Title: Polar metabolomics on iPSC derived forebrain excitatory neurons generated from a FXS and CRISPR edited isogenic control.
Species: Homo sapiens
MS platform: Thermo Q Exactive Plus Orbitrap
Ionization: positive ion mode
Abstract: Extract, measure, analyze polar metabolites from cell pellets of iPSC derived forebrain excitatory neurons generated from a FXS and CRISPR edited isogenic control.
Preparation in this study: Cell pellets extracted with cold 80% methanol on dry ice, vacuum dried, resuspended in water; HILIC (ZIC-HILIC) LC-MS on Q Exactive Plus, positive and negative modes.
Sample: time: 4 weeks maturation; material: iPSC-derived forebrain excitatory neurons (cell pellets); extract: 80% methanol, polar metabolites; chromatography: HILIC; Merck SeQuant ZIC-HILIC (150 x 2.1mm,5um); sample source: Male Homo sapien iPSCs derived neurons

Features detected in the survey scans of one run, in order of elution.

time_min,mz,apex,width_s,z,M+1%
14.10,153.066,2.1e4,31,-,-
14.10,234.149,2.1e4,16,-,-
14.13,108.081,2.1e4,10,-,-
14.13,212.164,1.9e4,16,-,-
14.13,230.175,1.8e4,17,-,-
14.15,100.112,4.4e5,12,-,-
14.15,260.880,3.2e4,62,-,-
14.15,283.165,2.9e4,45,-,-
14.15,186.149,2.1e4,46,-,-
14.18,118.091,6.3e4,26,-,-
14.18,71.069,2.5e4,22,-,-
14.18,179.154,2.4e4,17,-,-
14.18,196.133,2.3e4,42,-,-
14.18,171.157,2.2e4,81,-,-
14.18,97.065,1.9e4,23,-,-
14.20,95.061,3.6e5,9,-,-
14.20,137.082,3.9e4,65,-,-
14.20,150.128,2.3e4,16,-,-
14.20,140.070,2.2e4,10,-,-
14.22,146.980,4.0e5,41,-,-
14.22,97.992,3.6e5,269,-,-
14.22,137.107,2.3e4,13,-,-
14.22,158.137,2.1e4,30,-,-
14.22,259.963,2.0e4,17,-,-
14.22,170.093,1.7e4,19,-,-
14.22,302.887,1.6e4,9,-,-
14.25,212.033,2.0e4,19,-,-
14.27,244.902,2.6e4,105,-,-
14.27,203.970,2.1e4,28,-,-
14.27,325.902,1.9e4,9,-,-
14.27,200.128,1.7e4,10,-,-
14.30,242.907,3.0e4,212,-,-
14.30,181.122,2.2e4,15,-,-
14.32,95.061,4.0e5,38,-,-
14.32,238.144,2.6e4,48,-,-
14.32,365.105,2.6e4,32,-,-
14.32,200.201,2.4e4,92,-,-
14.32,212.081,2.2e4,15,-,-
14.32,220.170,2.1e4,15,-,-
14.32,121.101,2.0e4,15,-,-
14.35,100.112,4.5e5,7,-,-
14.35,141.051,2.0e5,345,-,-
14.35,140.021,3.3e4,77,-,-
14.35,74.102,2.5e4,9,-,-
14.35,229.236,2.3e4,12,-,-
14.35,97.085,2.0e4,10,-,-
14.35,108.081,1.9e4,19,-,-
14.37,156.150,2.5e4,158,-,-
14.37,185.128,2.0e4,12,-,-
14.37,316.188,2.0e4,20,-,-
14.39,118.082,5.7e4,20,-,-
14.39,120.090,3.7e4,7,-,-
14.39,129.139,3.0e4,222,-,-
14.39,118.069,2.8e4,122,-,-
14.39,223.119,2.6e4,19,-,-
14.39,213.215,2.3e4,44,-,-
14.39,183.102,2.2e4,33,-,-
14.39,164.115,2.1e4,30,-,-
14.39,168.077,1.5e4,15,-,-
14.42,212.084,5.3e4,80,-,-
14.42,398.265,3.0e4,131,-,-
14.42,226.904,2.4e4,57,-,-
14.42,234.918,2.0e4,26,-,-
14.42,198.007,2.0e4,10,-,-
14.44,70.066,2.6e5,33,-,-
14.44,146.165,3.0e4,55,-,-
14.44,84.056,2.3e4,9,-,-
14.44,188.107,2.2e4,9,-,-
14.44,96.056,2.0e4,9,-,-
14.47,184.169,2.0e4,20,-,-
14.47,139.075,2.0e4,23,-,-
14.47,220.887,1.8e4,41,-,-
14.49,140.069,2.5e4,17,-,-
14.49,182.085,2.1e4,22,-,-
14.49,165.071,2.0e4,22,-,-
14.49,153.066,2.0e4,45,-,-
14.49,85.051,1.9e4,17,-,-
14.51,213.123,2.7e4,87,-,-
14.51,235.080,2.5e4,32,-,-
14.51,123.092,2.5e4,16,-,-
14.51,175.144,2.0e4,26,-,-
14.54,257.930,4.1e4,128,-,-
14.54,149.071,2.5e4,125,-,-
14.56,127.098,6.5e4,54,-,-
14.56,199.170,2.0e4,15,-,-
14.56,200.128,1.9e4,9,-,-
14.56,275.091,1.8e4,10,-,-
14.59,160.097,3.0e4,148,-,-
14.59,251.160,2.6e4,25,-,-
14.59,203.107,1.8e4,25,-,-
14.61,185.128,2.4e4,12,-,-
14.64,100.112,4.2e5,25,-,-
14.64,252.144,2.8e4,90,-,-
14.66,84.056,2.0e4,10,-,-
14.66,164.070,1.9e4,20,-,-
14.66,177.127,1.8e4,28,-,-
14.68,74.103,5.5e4,7,-,-
14.68,74.090,4.8e4,19,-,-
14.68,118.074,2.5e4,23,-,-
14.68,382.865,2.0e4,9,-,-
14.68,146.137,1.6e4,12,-,-
14.68,220.097,1.5e4,23,-,-
14.71,118.082,7.0e4,73,-,-
14.71,88.073,2.9e4,25,-,-
14.71,145.108,2.5e4,28,-,-
14.71,227.102,2.1e4,16,-,-
14.71,278.202,2.0e4,12,-,-
14.71,206.190,1.9e4,10,-,-
14.71,228.196,1.9e4,41,-,-
14.73,120.091,4.3e4,35,-,-
14.73,239.106,2.9e4,94,-,-
14.73,212.164,2.5e4,51,-,-
14.73,130.032,2.1e4,48,-,-
14.73,160.116,1.7e4,9,-,-
14.76,118.091,5.7e4,19,-,-
14.76,194.154,2.1e4,25,-,-
14.76,227.200,1.8e4,15,-,-
14.78,70.066,2.7e5,13,-,-
14.78,197.129,2.7e4,13,-,-
14.78,137.082,2.7e4,102,-,-
14.78,83.050,2.5e4,123,-,-
14.78,105.074,2.1e4,16,-,-
14.78,203.956,1.9e4,13,-,-
14.78,116.127,1.6e4,12,-,-
14.81,238.180,2.7e4,123,-,-
14.81,251.070,2.4e4,30,-,-
14.81,146.060,1.8e4,15,-,-
14.81,209.165,1.6e4,13,-,-
14.83,97.065,1.9e4,10,-,-
14.85,508.003,2.4e4,15,-,-
14.85,179.154,1.5e4,12,-,-
14.88,123.092,2.3e4,73,-,-
14.88,241.216,1.7e4,31,-,-
14.88,230.175,1.6e4,7,-,-
14.90,118.083,3.7e4,16,-,-
14.90,184.133,2.4e4,35,-,-
14.90,160.133,2.0e4,36,-,-
14.93,242.999,2.2e4,38,-,-
14.93,175.144,2.2e4,9,-,-
14.93,147.055,1.8e4,13,-,-
14.93,184.170,1.8e4,9,-,-
14.95,70.066,2.3e5,15,-,-
14.95,167.107,3.5e4,87,-,-
14.95,140.069,2.4e4,38,-,-
14.95,234.918,2.1e4,23,-,-
14.95,216.123,1.8e4,12,-,-
14.95,183.168,1.6e4,10,-,-
14.97,283.165,2.3e4,23,-,-
14.97,126.103,2.2e4,29,-,-
14.97,122.060,2.0e4,25,-,-
15.02,120.090,3.2e4,16,-,-
15.02,103.055,2.5e4,16,-,-
15.02,115.054,2.4e4,17,-,-
15.02,88.079,2.2e4,12,-,-
15.02,130.032,2.1e4,17,-,-
15.02,235.180,1.9e4,22,-,-
15.02,195.968,1.9e4,23,-,-
15.05,100.112,4.3e5,6,-,-
15.05,236.897,2.2e4,7,-,-
15.05,124.938,2.2e4,17,-,-
15.05,84.056,2.1e4,15,-,-
15.05,118.099,2.1e4,10,-,-
15.05,365.105,2.0e4,26,-,-
15.05,335.196,1.6e4,19,-,-
15.05,164.115,1.4e4,13,-,-
15.07,146.154,2.0e4,28,-,-
15.07,196.133,1.8e4,12,-,-
15.07,229.236,1.8e4,12,-,-
15.07,104.037,1.6e4,23,-,-
15.07,97.084,1.6e4,17,-,-
15.10,118.091,5.9e4,46,-,-
15.10,259.957,2.0e4,10,-,-
15.10,126.128,1.6e4,9,-,-
15.12,95.061,3.9e5,39,-,-
15.12,83.061,2.1e5,15,-,-
15.12,174.112,2.2e4,15,-,-
15.12,186.149,2.1e4,17,-,-
15.12,164.082,1.8e4,15,-,-
15.12,223.119,1.5e4,10,-,-
15.14,74.095,8.6e4,12,-,-
15.14,227.102,2.4e4,46,-,-
15.14,213.215,2.3e4,16,-,-
15.14,275.091,1.9e4,15,-,-
15.17,96.056,2.1e4,13,-,-
15.17,226.904,2.0e4,26,-,-
15.19,260.880,2.6e4,10,-,-
15.19,291.640,2.3e4,22,-,-
15.19,135.077,2.2e4,44,-,-
15.19,197.017,2.0e4,29,-,-
15.22,70.066,2.3e5,13,-,-
15.22,140.069,3.0e4,35,-,-
15.22,234.149,2.8e4,48,-,-
15.22,159.100,1.9e4,13,-,-
15.22,108.081,1.8e4,15,-,-
15.24,120.056,2.9e4,57,-,-
15.24,285.180,2.0e4,15,-,-
15.26,141.139,1.1e5,279,-,-
15.26,118.091,5.6e4,41,-,-
15.26,177.127,2.3e4,16,-,-
15.29,104.107,4.3e5,13,-,-
15.29,75.103,3.2e4,10,-,-
15.29,184.133,2.5e4,25,-,-
15.29,133.086,2.4e4,51,-,-
15.29,260.997,2.1e4,13,-,-
15.29,184.170,2.1e4,7,-,-
15.29,185.128,1.8e4,13,-,-
15.31,153.066,2.6e4,67,-,-
15.31,251.200,1.7e4,15,-,-
15.34,105.074,2.2e4,9,-,-
15.34,275.934,2.2e4,36,-,-
15.34,259.957,1.8e4,10,-,-
15.34,212.986,1.7e4,15,-,-
15.36,128.954,3.2e5,35,-,-
15.36,189.123,2.7e4,128,-,-
15.36,199.170,2.0e4,28,-,-
15.36,93.070,2.0e4,10,-,-
15.36,179.990,1.8e4,9,-,-
15.39,275.175,2.7e4,46,-,-
15.39,162.099,1.8e4,17,-,-
15.41,83.061,2.5e5,60,-,-
15.41,212.085,5.6e4,45,-,-
15.41,183.102,2.4e4,17,-,-
15.41,113.035,2.0e4,9,-,-
15.41,119.093,1.6e4,13,-,-
15.43,100.112,4.3e5,10,-,-
15.43,70.066,2.4e5,32,-,-
15.43,234.918,2.2e4,13,-,-
15.43,129.070,2.0e4,41,-,-
15.46,118.082,6.4e4,41,-,-
15.46,194.137,2.7e4,97,-,-
15.46,183.169,2.0e4,35,-,-
15.46,181.097,1.9e4,13,-,-
15.46,122.060,1.8e4,9,-,-
15.46,316.188,1.6e4,13,-,-
15.48,235.180,2.3e4,20,-,-
15.48,241.216,2.0e4,15,-,-
15.48,187.144,2.0e4,28,-,-
15.48,158.137,1.9e4,26,-,-
15.48,365.105,1.8e4,9,-,-
15.51,173.128,2.7e4,13,-,-
15.51,209.154,2.0e4,38,-,-
15.51,264.196,1.8e4,12,-,-
15.53,239.106,2.6e4,51,-,-
15.53,118.099,2.3e4,23,-,-
15.56,159.076,2.1e4,55,-,-
15.56,314.269,2.0e4,25,-,-
15.56,124.938,1.9e4,10,-,-
15.56,228.123,1.8e4,13,-,-
15.58,162.112,2.4e4,25,-,-
15.58,141.091,2.0e4,26,-,-
15.58,200.165,1.9e4,10,-,-
15.58,147.068,1.8e4,12,-,-
15.60,74.061,2.3e5,213,-,-
15.60,118.075,3.1e4,17,-,-
15.60,140.070,2.3e4,22,-,-
15.63,95.061,4.0e5,9,-,-
15.63,213.123,2.6e4,26,-,-
15.63,251.160,2.1e4,9,-,-
15.63,112.089,1.4e4,12,-,-
15.65,122.060,2.2e4,10,-,-
15.65,115.054,2.1e4,20,-,-
15.65,174.112,2.1e4,23,-,-
15.65,183.113,2.0e4,10,-,-
15.68,119.086,1.6e5,288,-,-
15.68,108.081,2.4e4,13,-,-
15.70,104.107,3.2e5,15,-,-
15.70,281.939,2.4e4,33,-,-
15.70,203.107,2.3e4,23,-,-
15.75,95.061,3.9e5,35,-,-
15.75,182.118,2.5e4,36,-,-
15.75,213.215,2.2e4,28,-,-
15.75,283.165,2.2e4,29,-,-
15.75,226.904,2.0e4,10,-,-
15.77,206.154,1.8e4,10,-,-
15.80,196.170,2.4e4,20,-,-
15.80,121.101,2.3e4,25,-,-
15.80,167.090,2.2e4,25,-,-
15.80,79.022,1.5e4,19,-,-
15.80,119.093,1.5e4,9,-,-
15.82,118.091,5.4e4,29,-,-
15.82,117.960,2.8e4,121,-,-
15.82,107.086,2.4e4,13,-,-
15.82,242.999,2.0e4,17,-,-
15.82,162.091,2.0e4,22,-,-
15.82,139.021,1.6e4,12,-,-
15.85,175.144,3.3e4,29,-,-
15.85,120.056,2.2e4,29,-,-
15.85,183.102,2.2e4,12,-,-
15.87,203.956,2.2e4,45,-,-
15.87,200.128,2.0e4,15,-,-
15.87,280.984,1.8e4,20,-,-
15.87,223.169,1.7e4,12,-,-
15.89,118.091,6.2e4,12,-,-
15.89,160.133,2.8e4,44,-,-
15.89,84.056,2.4e4,45,-,-
15.89,199.169,2.2e4,23,-,-
15.89,135.077,2.1e4,16,-,-
15.89,162.112,2.1e4,10,-,-
15.89,164.070,2.0e4,44,-,-
15.89,181.097,1.9e4,12,-,-
15.89,297.242,1.8e4,22,-,-
15.94,74.103,5.4e4,9,-,-
15.94,74.117,2.5e4,90,-,-
15.94,105.074,2.3e4,36,-,-
15.94,195.113,2.2e4,16,-,-
15.94,212.033,1.8e4,13,-,-
15.94,226.180,1.8e4,12,-,-
15.97,120.091,3.7e4,30,-,-
15.97,164.115,2.4e4,51,-,-
15.97,112.089,1.7e4,7,-,-
15.99,212.085,5.1e4,41,-,-
15.99,211.200,2.8e4,81,-,-
15.99,222.966,2.2e4,25,-,-
15.99,138.103,2.2e4,6,-,-
16.02,100.112,4.4e5,19,-,-
16.02,203.184,2.6e4,42,-,-
16.02,282.933,2.1e4,12,-,-
16.02,77.071,1.8e4,22,-,-
16.04,212.164,2.9e4,62,-,-
16.04,162.907,2.3e4,10,-,-
16.06,170.093,2.3e4,17,-,-
16.06,251.200,2.3e4,42,-,-
16.06,113.035,1.8e4,28,-,-
16.09,164.107,2.6e4,221,-,-
16.09,146.154,2.3e4,19,-,-
16.09,226.936,2.2e4,17,-,-
16.09,196.133,2.1e4,35,-,-
16.09,325.143,1.8e4,12,-,-
16.09,228.196,1.6e4,15,-,-
16.11,100.112,4.5e5,7,-,-
16.11,158.137,2.3e4,33,-,-
16.11,140.071,2.3e4,20,-,-
16.11,126.078,1.8e4,10,-,-
16.11,143.011,1.5e4,10,-,-
16.14,118.092,5.2e4,9,-,-
16.14,98.985,1.9e4,12,-,-
16.14,188.092,1.8e4,9,-,-
16.18,223.169,2.6e4,7,-,-
16.18,234.149,2.4e4,9,-,-
16.18,141.091,2.0e4,26,-,-
16.18,194.154,1.8e4,19,-,-
16.21,187.108,2.4e4,13,-,-
16.21,162.091,2.0e4,6,-,-
16.23,209.165,2.3e4,9,-,-
16.23,93.070,2.0e4,20,-,-
16.26,297.242,1.8e4,9,-,-
16.28,267.173,1.9e4,15,-,-
16.28,197.153,1.9e4,6,-,-
16.31,128.954,4.0e5,15,-,-
16.31,120.091,3.3e4,13,-,-
16.33,119.093,1.5e4,10,-,-
16.35,188.107,2.1e4,17,-,-
16.38,126.128,2.2e4,42,-,-
16.38,179.118,2.1e4,15,-,-
16.40,168.069,4.2e5,6,-,-
16.40,95.061,3.7e5,10,-,-
